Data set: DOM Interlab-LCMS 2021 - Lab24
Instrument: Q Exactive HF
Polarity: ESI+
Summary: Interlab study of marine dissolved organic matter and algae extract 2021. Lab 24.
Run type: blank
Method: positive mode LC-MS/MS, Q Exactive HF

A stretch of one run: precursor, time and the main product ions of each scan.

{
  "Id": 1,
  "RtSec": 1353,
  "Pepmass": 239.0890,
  "data": [[239.0901, 100.0], [217.0850, 21.5], [121.0616, 6.1], [138.9647, 5.8], [133.0860, 5.5], [165.9987, 5.2], [63.8889, 5.2], [70.1004, 5.0], [73.9981, 4.8], [69.0893, 4.6]]
}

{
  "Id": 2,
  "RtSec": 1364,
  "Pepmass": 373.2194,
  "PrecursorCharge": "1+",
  "data": [[373.2196, 100.0], [357.0658, 10.4], [208.1005, 7.4], [91.0573, 7.0], [211.8973, 6.3], [286.9400, 6.1], [192.0655, 5.7], [50.0200, 5.1]]
}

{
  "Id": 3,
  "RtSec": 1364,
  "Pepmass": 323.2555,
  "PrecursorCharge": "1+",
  "data": [[323.2561, 100.0], [59.8938, 6.3], [63.9942, 5.0]]
}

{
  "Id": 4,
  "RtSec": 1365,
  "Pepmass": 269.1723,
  "data": [[269.1725, 100.0], [121.1015, 7.1], [142.8986, 5.7], [83.0110, 5.3], [254.2914, 5.2], [71.8939, 4.9]]
}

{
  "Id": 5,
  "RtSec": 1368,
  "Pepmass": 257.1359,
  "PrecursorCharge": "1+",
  "data": [[257.1362, 100.0], [216.2239, 12.7], [169.9704, 2.9], [161.8325, 2.8], [241.7821, 2.7], [72.0840, 2.7], [148.0386, 2.6], [80.0469, 2.1]]
}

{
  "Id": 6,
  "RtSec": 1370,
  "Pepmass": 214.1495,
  "data": [[214.1495, 100.0], [108.0873, 7.0], [109.9064, 6.8]]
}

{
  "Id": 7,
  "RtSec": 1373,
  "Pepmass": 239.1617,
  "data": [[239.1619, 100.0], [156.1188, 13.5], [154.1628, 11.8]]
}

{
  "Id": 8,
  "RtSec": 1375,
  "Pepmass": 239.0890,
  "data": [[239.0896, 100.0], [224.7513, 5.4], [221.0705, 5.1], [119.8505, 4.6], [132.8301, 4.5], [159.1240, 4.4], [232.0691, 4.3], [59.0033, 3.7], [51.0340, 3.4]]
}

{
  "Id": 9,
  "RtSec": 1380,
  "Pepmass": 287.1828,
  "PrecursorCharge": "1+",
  "data": [[287.1829, 100.0], [111.1169, 10.5], [69.0700, 6.3], [240.9764, 5.3], [151.8298, 5.2], [155.9564, 5.0], [192.8591, 5.0], [269.8501, 4.9], [282.7570, 4.7], [191.7713, 4.5], [157.9284, 4.5]]
}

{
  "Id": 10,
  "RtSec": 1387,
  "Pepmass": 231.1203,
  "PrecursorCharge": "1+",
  "data": [[231.1205, 100.0], [139.1120, 10.4], [101.0237, 5.6], [217.1440, 5.4], [176.1929, 4.4], [97.0691, 4.4], [170.0078, 4.3], [167.0701, 4.2], [76.9809, 4.1], [199.2049, 3.7], [147.9662, 3.7], [119.9451, 3.6], [157.8143, 3.6], [99.0287, 3.5], [154.9454, 3.5], [57.9390, 3.2]]
}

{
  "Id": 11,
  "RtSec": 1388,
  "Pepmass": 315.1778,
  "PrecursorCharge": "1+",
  "data": [[315.1780, 100.0], [215.0318, 20.8], [304.1748, 10.6], [252.8882, 3.2], [134.0192, 2.9], [80.0245, 2.2]]
}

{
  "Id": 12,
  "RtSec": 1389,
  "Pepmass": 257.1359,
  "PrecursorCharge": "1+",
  "data": [[257.1362, 100.0], [216.2259, 12.4], [225.1856, 4.2], [213.8399, 2.9], [161.8999, 2.4], [112.1437, 2.4], [154.1348, 2.3]]
}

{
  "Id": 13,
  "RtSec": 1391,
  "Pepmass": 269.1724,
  "data": [[269.1726, 100.0], [169.0473, 6.5], [80.0724, 5.6], [83.0858, 5.2], [104.0035, 4.9], [196.9768, 4.8], [143.9181, 4.8], [165.9103, 4.4]]
}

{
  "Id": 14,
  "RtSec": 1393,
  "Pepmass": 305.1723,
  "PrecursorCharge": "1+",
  "data": [[305.1726, 100.0], [216.0880, 13.0], [185.1153, 5.6], [171.0992, 5.3], [144.9023, 2.7], [167.1884, 2.7], [285.7726, 2.6], [56.9623, 2.5], [164.9677, 2.5], [124.0025, 2.3], [71.9090, 2.3], [97.8659, 2.1], [113.0346, 1.9]]
}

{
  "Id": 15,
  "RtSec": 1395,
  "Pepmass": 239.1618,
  "data": [[239.1619, 100.0], [217.1180, 41.8], [149.9775, 11.4], [179.1066, 10.4], [69.9005, 10.0], [59.0902, 8.2]]
}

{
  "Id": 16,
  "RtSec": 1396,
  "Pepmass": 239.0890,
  "data": [[239.0894, 100.0], [95.0855, 2.6], [215.0332, 1.8], [72.9652, 1.5]]
}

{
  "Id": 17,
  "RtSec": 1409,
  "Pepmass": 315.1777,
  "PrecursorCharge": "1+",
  "data": [[315.1778, 100.0], [215.0361, 12.1], [304.1778, 2.6], [261.2371, 1.9], [295.7151, 1.8], [248.1419, 1.8], [110.1480, 1.8], [234.9691, 1.6], [56.0397, 1.6], [58.0798, 1.5], [56.0175, 1.4]]
}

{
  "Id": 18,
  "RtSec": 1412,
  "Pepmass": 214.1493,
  "data": [[214.1495, 100.0], [182.8282, 4.4], [207.1761, 3.8], [59.9574, 3.6], [62.9600, 3.3]]
}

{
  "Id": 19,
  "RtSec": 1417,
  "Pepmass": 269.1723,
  "data": [[269.1725, 100.0], [165.9125, 4.9], [76.9721, 4.4], [247.8601, 4.2], [54.0299, 4.2]]
}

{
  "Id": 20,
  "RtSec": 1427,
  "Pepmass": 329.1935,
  "data": [[329.1933, 100.0], [98.9842, 45.2], [229.1048, 21.4], [174.9923, 11.6], [184.0154, 5.6], [247.8528, 5.4], [218.8344, 5.4], [265.0591, 5.3], [97.0939, 5.3], [78.0870, 5.0]]
}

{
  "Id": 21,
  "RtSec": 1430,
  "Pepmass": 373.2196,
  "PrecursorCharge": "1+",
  "data": [[373.2197, 100.0], [304.1675, 7.2], [217.2680, 4.9], [89.8717, 4.5], [140.9103, 4.4], [281.0297, 4.0], [246.2115, 4.0], [272.7774, 3.9], [67.9070, 3.9], [91.0573, 3.5], [106.9857, 3.4]]
}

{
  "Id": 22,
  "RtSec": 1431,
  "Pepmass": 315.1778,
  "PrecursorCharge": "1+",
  "data": [[315.1780, 100.0], [304.1617, 4.2], [104.8587, 2.7], [124.0790, 2.5]]
}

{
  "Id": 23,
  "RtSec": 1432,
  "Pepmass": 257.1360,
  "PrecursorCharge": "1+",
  "data": [[257.1361, 100.0], [216.2353, 12.1], [190.7853, 2.7], [138.0983, 2.4], [168.2202, 2.2], [102.8493, 2.2], [54.0418, 2.0]]
}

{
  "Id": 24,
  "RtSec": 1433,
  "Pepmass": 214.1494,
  "data": [[214.1496, 100.0], [142.1668, 6.1], [162.9565, 6.0]]
}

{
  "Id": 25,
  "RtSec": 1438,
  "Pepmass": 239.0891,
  "data": [[239.0897, 100.0], [229.1643, 5.1], [224.9424, 4.8], [128.9540, 4.6], [63.0504, 3.8], [75.9207, 3.6]]
}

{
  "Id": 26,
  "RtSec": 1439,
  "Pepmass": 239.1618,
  "data": [[239.1616, 100.0], [217.1280, 50.8], [177.0809, 18.8], [52.9269, 17.9], [119.8579, 17.8], [51.0132, 16.3]]
}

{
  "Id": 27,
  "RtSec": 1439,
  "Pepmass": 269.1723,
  "data": [[269.1724, 100.0], [169.0474, 11.6], [219.9978, 11.1], [237.2219, 6.4], [180.9976, 5.7], [133.0281, 5.6], [88.9867, 5.3], [122.0468, 5.1], [143.1685, 5.1], [80.9601, 4.8], [107.0855, 4.8], [253.8584, 4.8], [55.9985, 4.7]]
}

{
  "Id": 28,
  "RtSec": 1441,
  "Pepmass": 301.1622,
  "data": [[301.1621, 100.0], [146.8480, 10.1], [287.2822, 9.7], [198.0709, 9.4]]
}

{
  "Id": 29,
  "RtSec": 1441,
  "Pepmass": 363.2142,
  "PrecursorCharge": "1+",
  "data": [[363.2143, 100.0], [304.1703, 9.2], [95.0235, 6.9], [345.2185, 6.6], [86.9407, 6.1], [332.0502, 6.0], [54.9760, 6.0]]
}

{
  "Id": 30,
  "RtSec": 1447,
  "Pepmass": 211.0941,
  "data": [[211.0945, 100.0], [151.0670, 5.0], [95.0860, 5.0], [86.1171, 4.4], [70.8996, 3.7], [70.0188, 3.6]]
}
